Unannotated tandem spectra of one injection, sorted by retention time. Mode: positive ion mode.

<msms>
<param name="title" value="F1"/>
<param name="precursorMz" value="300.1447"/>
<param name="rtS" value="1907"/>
<mass>199.1030 200.1714 240.1824 241.1729 242.0902 243.2146 244.1613 254.2514 256.1942 258.1614 259.0523 265.2228 282.2822 283.2649</mass>
<relInt>51 34 26 6 7 9 7 11 7 12 9 10 60 100</relInt>
</msms>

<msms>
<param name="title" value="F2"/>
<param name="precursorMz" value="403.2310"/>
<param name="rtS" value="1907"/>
<mass>283.2637 284.2672 384.2287</mass>
<relInt>100 21 6</relInt>
</msms>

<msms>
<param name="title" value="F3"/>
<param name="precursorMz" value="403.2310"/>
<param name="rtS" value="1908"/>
<mass>272.9445 283.2978 284.2985 329.1789 343.1660 361.2622 384.3021 385.3120 386.2592</mass>
<relInt>3 100 22 26 4 3 5 13 3</relInt>
</msms>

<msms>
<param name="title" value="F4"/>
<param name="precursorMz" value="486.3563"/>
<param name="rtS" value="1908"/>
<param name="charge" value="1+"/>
<mass>106.0512 181.0835 244.0204 255.2310 265.1417 283.2630 301.2048 323.1620 329.1725 343.1292 352.7823 359.2558 371.6537 482.2194</mass>
<relInt>46 45 41 65 54 100 51 43 80 68 44 42 41 44</relInt>
</msms>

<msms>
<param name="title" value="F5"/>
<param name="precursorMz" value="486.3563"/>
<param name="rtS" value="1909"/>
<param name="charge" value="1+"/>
<mass>337.2513 398.3399 399.2503 401.0920 412.3749 425.5186 426.3193 427.2880 428.1487 444.2657 451.1851 467.4139 468.3257 469.2356</mass>
<relInt>6 7 100 16 5 5 16 7 14 5 9 9 49 50</relInt>
</msms>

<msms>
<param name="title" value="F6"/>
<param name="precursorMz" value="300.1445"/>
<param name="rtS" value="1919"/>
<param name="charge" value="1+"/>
<mass>199.0862 200.1353 226.1918 240.1732 241.1882 242.0948 243.0536 254.2404 256.2245 258.1834 259.0469 264.2451 282.1581 283.1821</mass>
<relInt>68 32 8 24 9 9 9 12 8 10 9 8 97 100</relInt>
</msms>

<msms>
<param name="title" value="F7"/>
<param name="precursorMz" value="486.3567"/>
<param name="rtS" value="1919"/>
<mass>108.0514 112.0822 137.0959 204.8325 210.1205 255.9174 265.1414 281.1362 283.2645 311.2914 334.8564 343.1298 374.7614 440.9324</mass>
<relInt>55 46 60 55 49 62 86 65 100 98 53 95 86 61</relInt>
</msms>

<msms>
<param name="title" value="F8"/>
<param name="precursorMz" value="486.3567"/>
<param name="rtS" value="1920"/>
<mass>283.2599 398.3501 399.3035 401.1118 410.3334 425.3696 426.3088 427.1299 428.4263 450.1002 451.2955 468.4403 469.3334 477.4159</mass>
<relInt>5 5 100 17 4 5 18 5 11 5 9 54 41 6</relInt>
</msms>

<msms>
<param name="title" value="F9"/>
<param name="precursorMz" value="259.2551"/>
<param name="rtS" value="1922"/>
<mass>258.0984 258.1798 258.2184 258.2415 258.2798 259.0579 259.0991 259.1539 259.1998 259.2554 259.3124</mass>
<relInt>48 1 1 2 24 2 14 7 2 100 1</relInt>
</msms>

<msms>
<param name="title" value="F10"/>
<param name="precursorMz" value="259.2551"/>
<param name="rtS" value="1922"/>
<mass>129.0623 147.0553 163.0959 185.0730 199.1693 201.1025 215.1401 217.2260 223.2294 224.2175 229.1523 231.2272 241.1078 242.1455</mass>
<relInt>15 13 9 52 16 13 8 7 7 7 21 15 100 31</relInt>
</msms>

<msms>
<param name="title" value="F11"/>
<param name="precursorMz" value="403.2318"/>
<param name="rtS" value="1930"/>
<mass>283.2926 284.2861 329.1475 343.2417 345.1429 361.1159 384.3245 385.2650 386.2303</mass>
<relInt>100 21 32 3 2 4 6 11 3</relInt>
</msms>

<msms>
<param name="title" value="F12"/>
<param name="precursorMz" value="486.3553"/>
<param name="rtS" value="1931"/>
<mass>98.9140 107.9680 123.9447 185.8775 186.0659 265.1422 277.9654 311.2908 341.9188 351.1791 371.3347 413.2183 426.0063</mass>
<relInt>68 59 63 64 70 100 62 80 69 85 65 63 65</relInt>
</msms>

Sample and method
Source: Homo sapiens
MS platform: LTQ Velos ETD
Sample: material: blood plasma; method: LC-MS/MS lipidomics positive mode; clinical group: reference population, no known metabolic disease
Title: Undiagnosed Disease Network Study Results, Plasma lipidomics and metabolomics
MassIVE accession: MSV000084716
